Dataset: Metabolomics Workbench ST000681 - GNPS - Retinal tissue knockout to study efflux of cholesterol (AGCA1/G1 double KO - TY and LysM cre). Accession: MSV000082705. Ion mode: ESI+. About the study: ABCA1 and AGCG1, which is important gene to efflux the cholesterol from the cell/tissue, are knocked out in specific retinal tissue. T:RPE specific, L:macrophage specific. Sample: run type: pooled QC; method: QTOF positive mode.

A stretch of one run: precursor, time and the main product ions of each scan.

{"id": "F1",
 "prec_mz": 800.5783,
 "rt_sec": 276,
 "peaks": {"782.5686": 100, "679.3651": 93, "800.5782": 86, "184.0726": 31, "623.3143": 27, "683.5047": 14, "622.3156": 4, "511.1936": 3, "567.2560": 3}}

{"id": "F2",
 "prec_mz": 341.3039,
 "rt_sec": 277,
 "peaks": {"284.2894": 100, "175.1339": 36, "57.0732": 32, "167.0923": 31, "59.0604": 28, "341.3063": 22, "284.2974": 20, "263.1812": 20, "257.1280": 19, "85.0644": 17, "247.0476": 10, "168.0506": 8}}

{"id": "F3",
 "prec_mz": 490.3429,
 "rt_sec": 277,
 "peaks": {"340.3599": 100, "149.0237": 82, "419.3173": 80, "441.2934": 62, "473.3253": 42, "341.3618": 39, "441.3138": 32, "419.1724": 31, "361.1863": 25, "293.1779": 24, "417.2565": 18, "341.0942": 18, "490.3470": 18, "275.1722": 12, "167.0374": 11, "419.4025": 10, "285.3095": 10, "209.0762": 9}}

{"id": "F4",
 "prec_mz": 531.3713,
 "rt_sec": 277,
 "peaks": {"340.3529": 100, "441.2981": 99, "419.3202": 78, "473.3287": 76, "149.0243": 48, "341.3646": 38, "417.2618": 33, "361.1873": 19, "441.3349": 15, "293.1640": 14, "284.2935": 10, "419.1634": 10, "305.1376": 10, "455.3475": 9, "285.2948": 8, "59.0632": 8, "361.2074": 8, "340.2440": 7}}

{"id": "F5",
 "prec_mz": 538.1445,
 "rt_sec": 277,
 "peaks": {"419.3180": 100, "340.3615": 73, "299.0623": 52, "441.2950": 48, "223.0624": 45, "473.3233": 44, "361.1985": 43, "521.1177": 41, "341.3720": 31, "341.0871": 28, "531.3698": 28, "441.3151": 25, "503.1017": 25, "473.3050": 19, "419.2710": 18, "417.2683": 17, "293.1799": 17, "417.2581": 16}}

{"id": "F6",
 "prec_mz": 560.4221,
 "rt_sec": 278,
 "peaks": {"299.0635": 100, "419.3223": 66, "340.3621": 62, "441.2975": 56, "473.3184": 43, "531.3578": 42, "521.1174": 38, "361.1979": 35, "441.3349": 34, "419.1671": 30, "417.2610": 30, "223.0606": 28, "305.1272": 24, "341.3538": 22, "538.1528": 19, "531.4050": 19, "418.9947": 18, "490.3368": 17}}

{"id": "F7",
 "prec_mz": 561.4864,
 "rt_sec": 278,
 "peaks": {"340.3607": 100, "299.0648": 88, "531.3718": 81, "223.0635": 78, "441.2965": 76, "419.3166": 67, "521.1180": 57, "531.4125": 46, "473.3161": 42, "503.1175": 34, "361.1903": 33, "419.1628": 26, "417.2602": 24, "441.3234": 20, "225.0410": 20, "473.3393": 16, "543.4711": 16, "538.2563": 16}}

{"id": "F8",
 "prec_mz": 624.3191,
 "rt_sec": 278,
 "peaks": {"624.3217": 100, "565.2505": 76, "509.1866": 53, "453.1208": 20, "512.1950": 16, "223.0523": 16, "568.2514": 15, "511.1940": 9, "279.1159": 9, "335.1778": 5, "271.2058": 4, "567.2535": 4, "397.0607": 4, "561.4893": 3, "455.1302": 3, "215.1423": 3, "456.1333": 3, "241.0608": 2}}

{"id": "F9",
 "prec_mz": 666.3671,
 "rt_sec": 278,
 "peaks": {"659.2661": 100, "666.3672": 96, "624.3169": 70, "621.3115": 35, "565.2463": 23, "509.1852": 17, "512.1968": 11, "568.2663": 8, "511.1928": 7, "453.1228": 6, "456.1311": 3}}

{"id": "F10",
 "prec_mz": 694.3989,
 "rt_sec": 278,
 "peaks": {"694.4023": 100, "666.3699": 53, "659.2684": 34, "621.3127": 32, "624.3171": 22, "579.5342": 19, "74.0978": 16, "565.2488": 10, "509.1853": 8, "568.2567": 3, "511.1906": 2, "453.1290": 2, "184.0733": 2}}

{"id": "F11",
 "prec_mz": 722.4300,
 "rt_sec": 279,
 "peaks": {"722.4255": 100, "621.3118": 69, "694.4025": 19, "102.1285": 16, "666.3701": 6, "579.5366": 5, "509.1859": 5, "659.2672": 5, "565.2494": 4, "624.3248": 2}}

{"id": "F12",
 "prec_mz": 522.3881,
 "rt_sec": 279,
 "peaks": {"509.1852": 100, "223.0520": 28, "453.1221": 24, "522.3920": 11, "241.0627": 7, "279.1151": 6, "397.0583": 4, "350.3789": 3}}

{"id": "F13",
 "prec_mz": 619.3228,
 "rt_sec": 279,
 "peaks": {"509.1856": 100, "522.3927": 25, "453.1212": 21, "223.0499": 18, "397.0648": 8, "350.3800": 7, "241.0627": 4, "279.1149": 4, "368.3882": 3}}

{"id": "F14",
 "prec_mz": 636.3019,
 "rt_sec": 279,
 "peaks": {"509.1852": 100, "522.3870": 23, "453.1203": 19, "223.0513": 16, "350.3753": 8, "397.0717": 5, "279.1116": 4, "621.3060": 3, "368.3901": 3}}

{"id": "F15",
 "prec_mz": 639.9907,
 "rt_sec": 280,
 "peaks": {"623.3183": 100, "567.2558": 30, "511.1933": 28, "622.3163": 21, "510.1911": 20, "566.2531": 11, "455.1313": 7, "454.1290": 6, "509.1881": 6, "336.1823": 5, "337.1857": 4, "280.1190": 4, "223.0525": 4, "335.1791": 3, "279.1159": 3}}

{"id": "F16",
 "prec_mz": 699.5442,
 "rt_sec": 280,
 "peaks": {"623.3190": 100, "511.1939": 69, "699.5451": 57, "567.2565": 33, "510.1906": 32, "184.0730": 31, "455.1284": 23, "454.1265": 19, "223.0513": 11, "566.2548": 9, "280.1181": 8, "224.0561": 8, "279.1158": 8, "509.1893": 6, "281.1201": 6, "622.3162": 6, "336.1829": 5, "272.2098": 5}}

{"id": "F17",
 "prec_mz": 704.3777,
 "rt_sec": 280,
 "peaks": {"699.5427": 100, "623.3186": 69, "184.0733": 62, "511.1906": 38, "510.1906": 19, "567.2516": 16, "644.2990": 11, "455.1364": 10, "454.1324": 8, "509.1888": 4, "566.2537": 4, "622.3135": 4, "373.0970": 3, "371.0998": 3}}

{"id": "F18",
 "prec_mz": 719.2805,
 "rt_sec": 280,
 "peaks": {"184.0730": 100, "719.2799": 93, "699.5413": 69, "623.3150": 50, "511.1923": 22, "510.1916": 13, "704.2159": 13, "567.2573": 11, "644.2988": 10, "373.0980": 5, "454.1266": 5, "701.5555": 4, "455.1313": 4, "431.0909": 4, "357.0711": 4, "355.0693": 4, "99.0929": 4, "509.1896": 4}}

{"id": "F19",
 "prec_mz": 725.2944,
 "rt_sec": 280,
 "peaks": {"719.5689": 100, "719.2794": 87, "184.0727": 54, "643.2918": 48, "699.5458": 35, "725.2977": 25, "623.3196": 23, "511.1943": 10, "624.3216": 8, "644.2997": 8, "701.5546": 6, "567.2583": 5, "704.2178": 5, "719.3928": 5, "684.2401": 3}}

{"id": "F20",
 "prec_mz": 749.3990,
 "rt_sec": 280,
 "peaks": {"643.2930": 100, "719.5670": 79, "719.2811": 60, "129.1023": 37, "725.2956": 35, "699.5374": 23, "749.4056": 21, "623.3178": 19, "184.0726": 18, "725.3995": 12, "624.3226": 10, "725.4329": 9, "737.2967": 8, "704.2031": 7, "622.3112": 7, "511.1840": 6, "644.2996": 6, "567.2565": 6}}

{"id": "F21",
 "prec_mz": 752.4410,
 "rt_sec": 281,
 "peaks": {"132.1383": 100, "643.2891": 53, "752.4458": 47, "719.5701": 42, "719.2789": 38, "725.2925": 18, "699.5454": 15, "623.3199": 11, "749.3936": 9, "737.2859": 7, "725.3865": 7, "725.4304": 6, "184.0714": 6, "749.4177": 5, "132.1159": 5, "701.5667": 4, "129.1022": 4, "704.2139": 4}}

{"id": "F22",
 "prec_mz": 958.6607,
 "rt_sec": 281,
 "peaks": {"695.5000": 100, "880.5103": 80, "780.5439": 63, "621.3093": 58, "822.5645": 44, "798.5648": 43, "804.5544": 25, "338.3416": 9, "184.0734": 7, "752.4526": 6, "719.5723": 5, "565.2454": 5, "719.2930": 4}}

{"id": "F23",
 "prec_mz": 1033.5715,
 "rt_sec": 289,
 "peaks": {"1033.5720": 100, "643.2927": 61, "413.2664": 41}}

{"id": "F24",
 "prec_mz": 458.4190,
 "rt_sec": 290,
 "peaks": {"458.4207": 100, "340.3567": 38, "149.0229": 31, "419.3172": 24, "325.3083": 22, "174.1470": 7, "275.1622": 7, "339.3418": 5, "293.1723": 4, "156.1369": 4, "167.0313": 3, "339.3205": 2, "419.2444": 2, "419.3795": 2, "440.3937": 1}}

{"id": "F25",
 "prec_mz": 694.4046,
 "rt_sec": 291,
 "peaks": {"687.5458": 100, "184.0724": 57, "458.4213": 20, "579.5352": 20, "694.3991": 15, "618.4839": 14, "340.3597": 4, "74.0968": 4, "645.3324": 4, "391.2856": 3, "325.3080": 3}}

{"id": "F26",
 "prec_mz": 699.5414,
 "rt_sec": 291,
 "peaks": {"687.5474": 100, "184.0720": 46, "699.5435": 42, "579.5337": 39, "694.4033": 26, "458.4191": 17, "694.5453": 9, "618.4969": 6, "618.4727": 4, "392.2975": 3}}

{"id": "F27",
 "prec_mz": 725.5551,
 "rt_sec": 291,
 "peaks": {"725.5586": 100, "184.0730": 63, "719.5684": 44, "687.5446": 38, "699.5436": 27, "579.5353": 14, "441.2990": 14, "694.4002": 11, "458.4227": 7, "643.2939": 6, "301.1418": 6, "465.3479": 6, "335.1227": 4, "719.4468": 4, "618.4725": 4, "719.4935": 3, "413.2699": 3, "694.5559": 2}}

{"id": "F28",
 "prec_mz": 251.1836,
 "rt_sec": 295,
 "peaks": {"59.0509": 100, "149.0208": 99, "177.0530": 31, "59.0630": 20, "117.0879": 17, "121.0340": 17, "149.0413": 14, "57.0392": 12, "121.0254": 9, "57.0317": 6, "209.1393": 6, "149.0533": 5}}

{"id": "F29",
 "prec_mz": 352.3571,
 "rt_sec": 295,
 "peaks": {"352.3580": 100, "74.0982": 19, "309.2327": 10, "149.0222": 7, "115.0746": 5, "251.1850": 5, "87.0453": 4, "309.2140": 4, "335.2778": 3, "86.0945": 3, "57.0380": 2, "175.1364": 2, "335.2035": 2, "59.0614": 2, "309.1434": 2, "193.0816": 2, "269.1471": 2, "251.1637": 2}}

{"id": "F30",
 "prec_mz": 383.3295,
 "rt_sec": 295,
 "peaks": {"352.3575": 100, "383.3307": 38, "301.1409": 22, "352.2302": 10, "309.2334": 6, "335.2064": 4, "352.2560": 4}}

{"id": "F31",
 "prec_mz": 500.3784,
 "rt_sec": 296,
 "peaks": {"445.3685": 100, "391.2836": 17, "500.3784": 15, "139.0747": 14, "307.2957": 13, "442.3031": 12, "289.2890": 10, "427.3599": 8, "483.3577": 8, "428.3607": 8, "425.3135": 7, "395.2611": 7, "175.1313": 6, "442.3418": 6, "165.0924": 5, "193.0868": 5, "412.3001": 5, "417.3663": 4}}

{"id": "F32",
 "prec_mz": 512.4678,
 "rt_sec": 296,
 "peaks": {"445.3680": 100, "512.4663": 75, "500.3736": 22, "391.2855": 13, "483.3552": 12, "307.3012": 11, "425.3129": 10, "442.3019": 9, "327.2021": 8, "427.3632": 8, "417.3623": 7, "495.3958": 6, "395.2628": 6, "428.3737": 5, "289.2966": 5, "435.3442": 5, "442.3466": 5, "175.1345": 5}}

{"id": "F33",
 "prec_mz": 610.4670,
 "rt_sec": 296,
 "peaks": {"512.4713": 100, "445.3687": 71, "431.3904": 17, "512.3380": 17, "483.3558": 14, "500.3735": 14, "391.2898": 13, "512.4047": 12, "165.0905": 8, "500.3956": 8, "307.3003": 7, "417.3659": 7, "428.3689": 7, "425.3130": 6, "445.2390": 5, "289.2865": 5, "412.3190": 5, "327.2077": 4}}

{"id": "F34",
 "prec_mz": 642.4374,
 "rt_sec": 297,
 "peaks": {"621.3090": 100, "509.1852": 27, "512.4630": 23, "565.2493": 17, "445.3676": 13, "625.4037": 8, "610.4764": 7, "453.1151": 6, "279.1144": 6, "223.0522": 6, "335.1818": 5, "431.3879": 4, "642.4278": 3, "453.1382": 3, "500.3864": 3}}

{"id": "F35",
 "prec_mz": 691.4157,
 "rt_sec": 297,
 "peaks": {"621.3090": 100, "413.2664": 82, "301.1400": 30, "509.1843": 26, "691.4228": 25, "512.4693": 22, "565.2483": 16, "445.3665": 10, "625.4004": 8, "642.4347": 7, "453.1241": 7, "625.4285": 7, "500.3770": 4, "223.0531": 4, "621.4149": 4, "642.4970": 4, "483.3431": 3}}

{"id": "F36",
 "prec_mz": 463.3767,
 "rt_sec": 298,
 "peaks": {"354.3715": 100, "301.1414": 47, "284.2939": 11, "463.3822": 10, "337.2193": 9, "324.3267": 5, "354.2484": 5, "445.3737": 5}}

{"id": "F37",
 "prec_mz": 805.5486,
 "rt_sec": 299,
 "peaks": {"697.5219": 100, "717.5540": 65, "638.4541": 51, "514.4601": 34, "184.0731": 20, "787.5922": 12, "414.2663": 4}}

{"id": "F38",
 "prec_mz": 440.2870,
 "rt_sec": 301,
 "peaks": {"413.2650": 100, "433.3276": 22, "149.0224": 14, "440.2842": 9, "429.3752": 9, "301.1418": 8, "165.0911": 7, "293.1817": 4, "337.2085": 4, "87.0452": 4, "289.1817": 3, "413.3301": 3, "433.3595": 3}}

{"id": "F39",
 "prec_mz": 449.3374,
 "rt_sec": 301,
 "peaks": {"59.0625": 100, "413.2668": 43, "449.3378": 29, "433.3312": 10, "440.3059": 10, "429.2383": 3, "301.1384": 3}}

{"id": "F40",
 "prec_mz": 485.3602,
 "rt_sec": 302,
 "peaks": {"458.4212": 100, "449.3373": 42, "413.2654": 42, "485.3601": 23, "174.1474": 17, "325.3071": 15, "440.2856": 11, "433.3462": 7, "156.1370": 6, "433.3184": 6, "440.3356": 4, "429.3783": 4, "441.3556": 3, "366.2606": 3, "416.2263": 3}}

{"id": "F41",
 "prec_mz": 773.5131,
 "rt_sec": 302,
 "peaks": {"773.5135": 100, "458.4204": 39, "413.2675": 20, "449.3380": 20, "485.3612": 18, "325.3137": 6, "433.3350": 6, "440.2899": 6, "697.5410": 4, "174.1489": 4, "184.0754": 3, "429.3753": 2, "301.1326": 2, "366.2490": 2, "654.4376": 2, "441.4111": 2, "416.1975": 1, "440.3228": 1}}

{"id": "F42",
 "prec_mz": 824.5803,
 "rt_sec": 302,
 "peaks": {"824.5820": 100, "773.5148": 92, "806.5641": 29, "458.4218": 19, "184.0719": 14, "413.2698": 9, "485.3628": 9, "449.3393": 8, "765.5049": 7, "641.5063": 6, "444.2162": 4, "325.3091": 3}}

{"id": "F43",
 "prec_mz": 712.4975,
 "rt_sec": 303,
 "peaks": {"712.5023": 100, "653.4426": 74, "670.4699": 39, "519.3691": 38, "385.2980": 31, "501.3605": 20, "239.2392": 13, "59.0629": 12, "670.5252": 12, "635.4500": 4}}

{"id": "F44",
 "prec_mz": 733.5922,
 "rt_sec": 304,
 "peaks": {"675.5458": 100, "728.5282": 57, "184.0739": 46, "733.5951": 29, "712.5048": 9, "455.3159": 3}}

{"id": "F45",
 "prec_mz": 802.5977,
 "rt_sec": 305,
 "peaks": {"784.5873": 100, "802.5970": 83, "752.5236": 36, "184.0734": 32, "675.5438": 9}}

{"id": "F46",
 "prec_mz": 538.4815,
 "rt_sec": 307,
 "peaks": {"538.4821": 100, "461.4017": 41, "353.3568": 22, "429.3718": 13, "461.2643": 9, "461.2953": 4, "461.3449": 4, "419.3609": 4, "59.0627": 3, "353.2636": 3, "177.0911": 2, "480.2628": 2, "411.3645": 2, "401.3826": 2, "387.3654": 2, "353.2080": 2, "443.3958": 2, "275.2100": 2}}

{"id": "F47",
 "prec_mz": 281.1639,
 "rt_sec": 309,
 "peaks": {"149.0218": 100, "151.0273": 65, "150.0255": 57, "207.0896": 11, "281.1664": 8, "121.0280": 5, "122.0324": 4, "206.0900": 4, "123.0317": 3}}

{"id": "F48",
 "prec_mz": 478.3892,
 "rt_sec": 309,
 "peaks": {"301.1411": 100, "352.3572": 73, "88.1130": 51, "478.3877": 11, "352.2282": 4}}

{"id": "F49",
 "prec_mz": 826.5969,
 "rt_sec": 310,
 "peaks": {"723.5437": 100, "664.4697": 66, "540.4760": 64, "808.5878": 40, "826.5987": 29, "184.0728": 11}}

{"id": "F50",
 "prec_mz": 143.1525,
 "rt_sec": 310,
 "peaks": {"143.1538": 100, "59.0617": 29, "84.0809": 18, "101.1088": 7, "102.0906": 7, "79.0590": 3, "60.0434": 1}}

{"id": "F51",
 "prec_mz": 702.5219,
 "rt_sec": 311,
 "peaks": {"184.0727": 100, "185.0751": 36, "684.5515": 11, "700.3256": 6, "124.9995": 4}}

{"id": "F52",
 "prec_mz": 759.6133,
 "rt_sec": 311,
 "peaks": {"701.5585": 100, "184.0728": 35, "759.6110": 16, "702.5649": 10}}

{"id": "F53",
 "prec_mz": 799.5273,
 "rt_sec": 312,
 "peaks": {"778.5374": 100, "799.5273": 86, "701.5586": 27, "184.0729": 15}}

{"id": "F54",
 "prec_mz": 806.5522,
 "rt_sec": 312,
 "peaks": {"799.5290": 100, "778.5394": 46, "806.5563": 41, "724.5452": 14, "701.5615": 11, "184.0731": 7, "748.5535": 6, "444.2173": 3}}

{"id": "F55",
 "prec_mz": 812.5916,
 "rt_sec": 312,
 "peaks": {"799.5227": 100, "806.5582": 85, "754.5344": 66, "812.5961": 46, "778.5391": 41, "724.5468": 33, "184.0719": 31, "794.5865": 17, "748.5516": 13, "701.5532": 9, "665.4654": 8, "747.4869": 8, "723.5399": 4, "664.4647": 4, "693.4518": 4, "680.4381": 4}}

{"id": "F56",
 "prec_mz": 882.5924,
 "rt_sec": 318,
 "peaks": {"882.5920": 100, "828.5679": 99, "810.6014": 42, "184.0732": 10, "817.5506": 8, "564.3497": 3}}

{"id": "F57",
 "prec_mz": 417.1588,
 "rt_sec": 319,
 "peaks": {"417.1602": 100, "217.1064": 27, "139.1224": 22, "147.1127": 10, "400.3395": 10, "279.1148": 8, "173.0765": 8, "143.0686": 7, "229.0020": 6, "361.0970": 5, "194.0350": 5, "159.0825": 5, "155.0798": 5, "59.0622": 4, "217.1234": 4, "116.0775": 4, "194.0006": 4, "57.0749": 4}}

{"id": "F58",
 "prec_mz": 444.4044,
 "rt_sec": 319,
 "peaks": {"203.1265": 100, "417.1599": 65, "427.3822": 64, "139.1093": 35, "315.2533": 29, "185.1149": 22, "417.2561": 14, "121.0987": 13, "427.3204": 9, "217.1433": 9, "59.0625": 7, "71.0872": 7, "400.3438": 7, "335.1843": 7, "427.2658": 6, "427.2086": 5, "229.0020": 5, "165.0927": 4}}

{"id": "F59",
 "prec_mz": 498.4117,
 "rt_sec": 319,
 "peaks": {"165.0914": 100, "203.1276": 83, "427.3764": 77, "149.0226": 66, "447.3481": 59, "463.3785": 53, "417.1558": 34, "211.0969": 34, "315.2542": 28, "447.2860": 22, "193.0871": 18, "417.1773": 18, "444.3720": 13, "307.1976": 13, "430.3775": 10, "417.2563": 8, "429.3840": 8, "447.2545": 7}}

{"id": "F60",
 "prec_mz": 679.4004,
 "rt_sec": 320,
 "peaks": {"677.5591": 100, "184.0731": 49, "653.4406": 46, "621.3490": 21, "670.4688": 15, "59.0624": 11, "677.4382": 8}}

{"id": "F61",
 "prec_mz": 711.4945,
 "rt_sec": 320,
 "peaks": {"701.5617": 100, "652.4686": 79, "528.4752": 43, "184.0736": 30, "59.0629": 11, "679.3873": 4, "677.5599": 3}}

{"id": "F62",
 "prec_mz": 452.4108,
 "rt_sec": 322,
 "peaks": {"452.4098": 100, "366.2625": 65, "182.1164": 53, "366.3704": 29, "239.1514": 14, "279.0916": 11, "366.1946": 9, "435.3704": 9, "366.1375": 5, "133.0863": 4, "284.2967": 3, "59.0647": 3, "349.3626": 2, "100.0384": 2}}

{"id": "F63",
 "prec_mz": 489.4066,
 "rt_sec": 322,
 "peaks": {"489.4043": 100, "452.4094": 85, "59.0630": 35, "182.1171": 28, "366.2597": 17, "366.3711": 13, "239.1491": 8, "435.3665": 5, "431.3513": 4, "452.3487": 4, "429.3752": 4, "452.2890": 4}}

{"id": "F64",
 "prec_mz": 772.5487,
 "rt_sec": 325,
 "peaks": {"754.5387": 100, "766.5339": 57, "772.5493": 37, "184.0719": 29}}

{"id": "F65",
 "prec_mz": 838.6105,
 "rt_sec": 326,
 "peaks": {"804.5552": 100, "780.5519": 25, "184.0726": 23, "838.6094": 6, "798.5609": 5}}

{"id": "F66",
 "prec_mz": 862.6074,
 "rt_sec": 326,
 "peaks": {"804.5540": 100, "780.5555": 39, "184.0721": 14, "862.6154": 9, "838.6108": 7, "798.5630": 4}}

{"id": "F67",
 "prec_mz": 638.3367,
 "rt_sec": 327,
 "peaks": {"594.4845": 100, "621.3107": 54, "429.3744": 24, "616.4680": 21, "638.3412": 13, "509.1823": 10, "557.3980": 9, "565.2504": 9}}

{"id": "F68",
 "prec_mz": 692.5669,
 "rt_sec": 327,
 "peaks": {"689.5612": 100, "184.0732": 70}}

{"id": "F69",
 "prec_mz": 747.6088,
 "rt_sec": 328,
 "peaks": {"730.5402": 100, "184.0727": 86, "747.6002": 16, "689.5612": 5, "301.1413": 4}}

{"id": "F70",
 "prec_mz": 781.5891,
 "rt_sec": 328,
 "peaks": {"774.5668": 100, "184.0730": 57, "730.5374": 24, "758.5610": 15, "747.6002": 8, "185.0756": 6}}

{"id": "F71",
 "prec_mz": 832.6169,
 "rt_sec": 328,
 "peaks": {"781.5586": 100, "774.5618": 30, "184.0729": 21, "730.5369": 5, "782.1885": 5, "758.5645": 4}}

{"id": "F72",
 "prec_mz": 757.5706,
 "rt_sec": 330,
 "peaks": {"752.5208": 100, "693.4465": 23, "569.4536": 20, "547.4703": 6, "184.0719": 4}}

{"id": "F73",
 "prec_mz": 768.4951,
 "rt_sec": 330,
 "peaks": {"752.5182": 100, "757.5431": 63, "184.0723": 27, "693.4474": 17, "709.4186": 14, "569.4509": 12, "547.4698": 4}}

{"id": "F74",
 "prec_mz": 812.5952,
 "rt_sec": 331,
 "peaks": {"730.5394": 100, "754.5399": 44, "812.5919": 36, "788.5879": 24, "184.0725": 21, "794.6071": 8}}
